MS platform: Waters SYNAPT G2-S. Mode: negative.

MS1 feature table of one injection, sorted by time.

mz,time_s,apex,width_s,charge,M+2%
794.531,691,4.9e2,17,-,-
574.496,691,4.8e2,8,-,-
820.415,691,4.4e2,13,-,-
666.402,691,4.1e2,13,-,-
803.418,691,3.9e2,8,-,-
604.450,692,9.8e2,11,-,-
793.514,692,7.6e2,12,-,-
717.529,692,6.2e2,8,-,-
806.530,692,5.7e2,7,-,-
701.501,692,5.7e2,22,-,-
753.523,692,4.5e2,9,-,-
747.570,692,4.3e2,10,-,-
771.635,692,4.0e2,15,-,-
791.459,692,3.5e2,12,-,-
668.619,694,7.5e2,28,-,-
816.543,694,4.5e2,5,-,-
674.512,694,4.0e2,10,-,-
785.508,694,3.8e2,6,-,-
351.221,694,3.7e2,29,-,-
568.529,695,5.7e2,7,-,-
890.450,695,5.5e2,13,-,-
769.551,695,4.6e2,23,-,-
839.443,695,3.8e2,6,-,-
791.518,696,7.9e2,12,-,-
831.673,696,7.4e2,29,-,-
732.530,696,5.5e2,8,-,-
668.456,696,4.3e2,11,-,-
808.540,697,9.3e2,18,-,-
538.447,697,9.0e2,19,-,-
638.372,697,8.6e2,18,-,-
269.212,697,6.0e2,8,-,-
614.534,697,5.0e2,10,-,-
863.539,697,3.9e2,13,-,-
912.574,697,3.5e2,12,-,-
917.544,697,3.5e2,5,-,-
888.678,698,1.0e3,25,-,-
788.554,698,7.0e2,8,-,-
465.395,698,6.2e2,32,-,-
857.675,698,5.2e2,15,-,-
724.485,698,5.0e2,7,-,-
831.575,698,5.0e2,7,-,-
880.644,698,3.2e2,5,-,-
720.493,699,8.7e2,4,-,-
783.514,699,6.9e2,28,-,-
604.490,699,4.8e2,10,-,-
794.501,699,4.3e2,11,-,-
864.559,699,3.7e2,21,-,-
700.563,699,3.5e2,11,-,-
803.531,700,5.6e2,20,-,-
295.228,700,3.8e2,14,-,-
752.547,700,3.6e2,17,-,-
671.470,700,3.5e2,22,-,-
638.447,700,3.1e2,4,-,-
799.575,700,2.9e2,8,-,-
830.677,701,7.9e2,9,-,-
770.563,701,4.7e2,10,-,-
818.568,701,4.7e2,9,-,-
757.514,701,4.3e2,13,-,-
891.456,701,4.0e2,6,-,-
756.588,701,3.9e2,8,-,-
829.578,701,3.1e2,10,-,-
775.515,702,8.6e2,7,-,-
890.620,702,7.5e2,14,-,-
792.556,702,6.5e2,12,-,-
791.469,702,4.2e2,10,-,-
803.417,702,4.1e2,7,-,-
572.432,702,2.4e2,11,-,-
843.674,703,1.2e3,39,-,-
753.434,703,1.1e3,11,1,-
717.513,703,9.5e2,16,-,-
705.498,703,6.4e2,46,-,-
604.507,703,5.6e2,18,-,-
838.557,703,4.8e2,8,-,-
793.528,703,4.3e2,11,-,-
513.304,703,4.1e2,9,-,-
860.572,703,4.1e2,10,-,-
715.424,703,3.9e2,14,-,-
619.480,703,3.5e2,8,-,-
754.533,703,3.4e2,20,-,-
890.463,703,3.3e2,11,-,-
814.548,703,2.7e2,15,-,-
845.685,703,2.6e2,18,-,-
809.535,705,8.8e2,15,-,-
911.568,705,8.5e2,8,-,-
792.540,705,8.2e2,12,-,-
736.513,705,6.4e2,9,-,-
829.486,705,6.1e2,24,-,-
889.678,705,6.1e2,38,-,-
590.457,705,6.0e2,10,-,-
910.555,705,5.8e2,9,-,-
824.528,705,5.4e2,15,-,-
878.647,705,5.3e2,30,-,-
725.498,705,4.8e2,17,-,-
846.483,705,4.5e2,30,-,-
800.588,705,4.4e2,16,-,-
649.445,705,3.9e2,31,-,-
820.515,705,3.5e2,14,-,-
568.456,705,3.1e2,6,-,-
802.536,705,3.0e2,21,-,-
726.543,705,2.8e2,13,-,-
